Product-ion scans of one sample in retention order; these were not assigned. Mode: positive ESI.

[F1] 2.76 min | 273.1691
273.169=100%
157.014=12%
190.959=9%
152.025=9%
216.937=9%
242.130=7%
149.066=5%
248.898=5%
266.952=5%
209.036=5%

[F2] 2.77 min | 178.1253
178.122=100%
119.052=35%
91.055=16%
108.964=8%
155.973=7%
115.999=7%
159.965=6%

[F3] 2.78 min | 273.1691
273.169=100%
229.020=11%
79.022=8%
172.998=7%
162.920=7%
174.900=6%
239.127=6%

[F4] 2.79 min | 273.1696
207.892=100%
256.090=89%
150.100=74%
249.994=74%

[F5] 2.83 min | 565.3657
383.966=100%
293.000=98%
501.908=86%
309.192=83%
548.341=81%
133.087=79%
272.050=76%
344.018=71%
470.774=69%
204.913=67%
381.861=67%
475.780=67%
327.195=64%
245.979=60%
247.103=60%
329.962=60%
336.890=60%
448.168=60%
321.008=57%
471.781=52%
486.731=50%
547.329=50%
89.060=48%
382.987=48%
222.909=45%
455.477=45%
358.998=43%
561.998=40%

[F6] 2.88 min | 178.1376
119.046=100%
117.071=39%
115.975=26%
150.015=19%
135.940=18%

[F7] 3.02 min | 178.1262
178.122=100%
119.048=13%
149.013=12%
171.950=7%
160.982=5%
161.136=5%
150.017=4%

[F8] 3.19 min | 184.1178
156.140=100%
159.970=17%
97.969=16%
141.962=15%
177.981=11%
113.963=9%
125.093=9%
161.102=9%
162.104=7%
106.946=7%
177.939=7%
157.147=7%
179.111=6%
114.965=6%
161.045=6%
127.976=5%
116.968=5%
180.991=5%
159.940=5%
77.006=4%
161.070=4%
163.116=4%
120.914=4%

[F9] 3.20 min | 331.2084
331.212=100%
329.195=24%
227.196=12%
303.365=9%
102.061=9%
282.932=8%
155.112=8%
84.959=7%
177.094=7%
310.065=7%
133.057=6%
298.076=6%
329.156=6%
275.038=6%
308.219=5%

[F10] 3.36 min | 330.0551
330.055=100%
311.081=31%
156.079=21%
156.010=15%
230.048=12%
92.051=9%
154.062=8%
231.995=6%
306.063=6%
127.048=6%
245.097=5%
128.055=5%
222.022=5%
154.080=4%
110.058=4%
162.039=4%
170.053=4%
175.098=4%
97.098=4%
212.037=4%
213.986=4%
224.054=4%
86.023=3%
158.002=3%
173.060=3%
172.073=3%
180.019=3%
212.974=3%
230.990=3%
304.999=3%
93.056=3%
95.037=3%
108.045=3%
290.069=3%
324.013=3%

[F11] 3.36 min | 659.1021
349.036=100%
385.053=26%
311.083=26%
659.093=19%
370.027=13%
367.042=11%
350.035=10%
351.183=9%
513.067=9%
507.063=8%
153.022=8%
353.014=8%
244.044=8%
401.016=7%
351.034=7%
250.006=7%
223.031=7%
349.147=6%
622.115=6%
231.040=5%
513.260=5%
352.017=5%
352.044=5%
404.046=5%
567.990=5%
645.059=5%
609.987=4%

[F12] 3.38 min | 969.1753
659.102=100%
385.050=64%
660.103=33%
355.044=28%
311.082=21%
367.038=15%
386.055=12%
661.103=10%
349.029=9%
513.071=7%
370.028=6%
387.048=6%
403.058=5%
662.085=5%
312.083=4%
368.041=4%
659.602=4%

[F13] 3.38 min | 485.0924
311.080=100%
385.047=76%
312.086=26%
156.078=17%
386.054=13%
330.059=11%
367.038=11%
388.040=10%
370.020=7%
403.032=6%
180.010=6%
127.049=6%
156.011=6%
369.020=6%
387.039=6%
173.081=5%
173.066=5%
368.044=5%
241.056=4%
383.041=4%
349.029=4%
155.078=4%

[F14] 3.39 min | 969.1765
659.100=100%
385.049=57%
355.047=43%
311.079=28%
660.103=27%
367.036=16%
661.111=11%
403.058=7%
356.047=6%
389.045=6%
513.070=6%
334.071=5%
349.028=5%
386.060=4%
659.013=4%
660.609=4%
333.067=4%

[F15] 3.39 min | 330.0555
330.056=100%
311.078=33%
156.078=26%
155.070=16%
258.029=12%
93.057=11%
108.049=10%
173.064=9%
212.039=9%
313.071=9%
130.058=7%
234.028=7%
307.970=7%
236.053=6%
127.055=5%
183.090=5%
230.046=5%
287.843=5%
231.998=5%
140.014=5%
279.224=5%
189.009=5%
213.023=5%
250.004=5%
268.041=5%
156.044=4%
227.199=4%
263.900=4%
186.011=4%
322.001=4%
82.069=4%
224.042=4%
275.000=4%
278.045=4%

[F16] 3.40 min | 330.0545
330.056=100%
156.010=51%
293.216=45%
156.079=39%
290.030=23%
245.110=20%
311.083=19%
158.004=18%
212.034=17%
172.073=16%
255.072=16%
304.999=16%
109.047=15%
269.244=14%
308.109=14%
131.079=12%
236.977=12%

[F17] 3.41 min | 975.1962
355.048=100%
356.052=16%
665.114=14%
333.056=11%
311.078=11%
334.065=10%
460.886=10%
446.028=8%
781.503=7%
666.101=7%
954.000=6%
663.988=6%
721.100=6%
358.028=6%
475.919=6%
539.887=6%
645.982=5%
757.898=5%
662.207=5%
485.445=5%
574.823=5%
863.589=5%
904.981=5%
719.909=5%
737.435=5%
432.471=5%
385.047=4%
668.122=4%
678.083=4%
735.608=4%
736.160=4%
847.510=4%
927.147=4%
341.976=4%
407.061=4%
540.893=4%

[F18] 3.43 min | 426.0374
426.037=100%
156.013=73%
311.013=46%
247.061=31%
329.018=27%
385.041=23%
275.059=14%
312.006=11%
157.019=9%
391.000=9%
326.769=9%
394.060=8%
108.042=7%
407.092=7%
108.070=7%
148.963=7%
271.905=7%
330.016=7%
274.998=6%
331.015=6%
183.090=6%
203.917=6%
116.019=5%
257.096=5%
280.861=5%
333.060=5%
363.230=5%
314.020=5%
377.222=5%
364.905=5%
372.876=4%
334.148=4%
378.000=4%
405.280=4%
418.963=4%

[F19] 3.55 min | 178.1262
119.054=100%
153.938=63%
172.954=35%
132.956=33%
162.028=33%
134.013=30%
159.118=30%
149.014=20%

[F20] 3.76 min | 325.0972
325.098=100%
156.010=42%
142.063=20%
170.093=14%
278.125=6%
249.955=5%
177.010=5%
205.022=5%
128.985=4%
265.088=4%
297.070=4%
241.085=4%
259.123=4%
216.065=4%
246.988=4%
291.007=4%
320.874=4%
167.080=4%
183.104=4%
210.060=4%
92.052=4%
265.146=4%
156.046=3%
239.060=3%
280.136=3%
302.176=3%
189.017=3%
284.296=3%
143.051=3%
217.119=3%
249.020=3%
251.125=3%
298.863=3%

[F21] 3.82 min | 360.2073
360.208=100%
145.019=59%
337.172=37%
306.125=36%
338.217=35%
287.855=32%
297.997=29%
345.203=28%
229.069=27%
307.172=27%
191.111=25%
358.310=25%
215.013=23%
314.210=21%

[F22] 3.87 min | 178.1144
91.056=100%
120.063=38%
143.923=28%
152.042=25%
164.982=24%
74.932=21%
167.029=21%
119.047=20%
154.940=20%
131.084=17%
142.969=14%

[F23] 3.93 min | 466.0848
466.088=100%
154.068=16%
311.072=11%
347.227=10%
389.274=9%
345.874=9%
253.004=8%
108.045=8%
126.069=8%
310.071=8%
166.064=8%
312.068=8%
454.929=8%
463.113=8%
156.012=7%
218.028=7%
380.984=7%
182.081=7%
463.984=7%
158.009=7%
170.057=7%
361.090=6%
464.212=6%
400.890=6%
214.006=6%
244.096=5%
205.020=5%
247.055=5%
420.982=5%
427.184=5%
336.181=5%

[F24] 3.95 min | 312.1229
312.127=100%
284.095=74%
240.100=46%
212.072=40%
310.169=16%
164.929=11%
240.948=11%
156.010=10%
210.088=10%
184.077=10%
227.058=10%
256.056=9%
266.073=9%
228.908=8%
241.104=8%
285.092=8%
310.110=8%
232.976=8%
156.077=8%
287.080=8%
310.135=8%
245.959=8%
124.935=7%
199.060=7%
270.275=7%
178.078=7%
305.097=7%
170.068=6%
285.138=6%

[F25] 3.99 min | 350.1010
350.100=100%
124.982=10%
225.061=9%
167.023=8%
299.853=7%
220.076=7%
223.966=7%
279.182=7%
330.954=6%
291.092=5%
348.305=4%
324.089=4%

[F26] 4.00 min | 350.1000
350.102=100%
308.120=7%
133.102=6%
268.892=6%
243.947=6%
308.948=5%
132.079=5%
332.286=5%
348.196=5%
283.119=5%
294.239=5%
329.174=5%
234.966=4%
253.998=4%
130.889=4%
344.013=4%
348.273=4%
348.075=3%
280.978=3%
322.018=3%
334.110=3%

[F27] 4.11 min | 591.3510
278.190=100%
279.196=19%
233.135=17%
234.134=7%
192.090=5%

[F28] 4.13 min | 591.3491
278.190=100%
279.194=25%
233.133=11%
234.142=4%

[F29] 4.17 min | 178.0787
178.077=100%
167.004=12%
132.004=10%
119.038=9%
116.001=9%
155.972=9%

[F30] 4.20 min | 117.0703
117.069=100%
115.055=27%

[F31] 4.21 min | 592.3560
278.191=100%
279.195=19%
233.131=11%
179.088=5%
218.108=4%

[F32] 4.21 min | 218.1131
203.081=100%
202.078=84%
166.945=59%
140.996=57%
109.104=55%
177.955=54%
160.047=46%
208.045=46%
134.012=45%
195.020=45%
135.082=41%
216.097=39%
187.188=38%

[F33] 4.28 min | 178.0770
178.077=100%
117.074=9%
119.044=8%
91.055=8%
176.073=7%
167.045=6%
131.005=5%
167.024=3%

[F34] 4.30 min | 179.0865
179.084=100%
119.049=8%
176.062=8%
152.063=6%
152.969=5%
151.044=5%
93.070=5%
134.959=4%

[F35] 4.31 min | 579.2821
278.192=100%
279.197=43%
233.133=35%
278.161=15%
425.927=10%
492.479=10%
352.916=9%
545.202=9%
469.789=9%
190.918=8%
395.216=8%
466.862=8%
514.961=8%
391.002=7%
174.983=7%
282.143=7%
371.240=7%
290.857=7%
395.132=7%
362.704=6%
498.993=6%
92.061=6%
294.052=6%
557.337=6%
448.982=5%
531.074=5%

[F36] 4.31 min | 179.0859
179.084=100%
119.050=21%
176.058=20%
163.993=9%

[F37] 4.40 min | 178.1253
178.122=100%
119.050=32%
167.026=12%
114.973=10%
139.925=9%
153.925=7%

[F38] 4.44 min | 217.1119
133.930=100%
128.987=66%
140.999=61%

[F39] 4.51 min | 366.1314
366.132=100%
349.259=11%
113.096=9%
147.048=9%
110.070=8%
287.074=8%
245.112=8%
167.030=7%
239.078=7%
246.106=7%
342.866=7%
306.838=6%

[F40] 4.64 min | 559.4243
117.090=100%
175.132=97%
309.227=53%
541.403=52%
377.176=51%
501.463=47%
541.456=41%
199.035=40%
542.400=40%
176.139=39%
99.081=36%
536.990=35%
233.178=33%
493.093=33%
201.080=32%
435.923=31%
447.206=31%
172.949=29%
234.183=29%
190.922=28%
300.969=28%
324.859=24%
379.181=24%
483.352=24%
295.110=23%
416.840=23%
443.950=23%
559.419=23%
288.937=21%
495.975=21%

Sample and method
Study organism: Homo sapiens
Instrument: maXis
Study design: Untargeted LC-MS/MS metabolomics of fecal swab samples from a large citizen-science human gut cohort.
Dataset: AmericanGut3K dataset
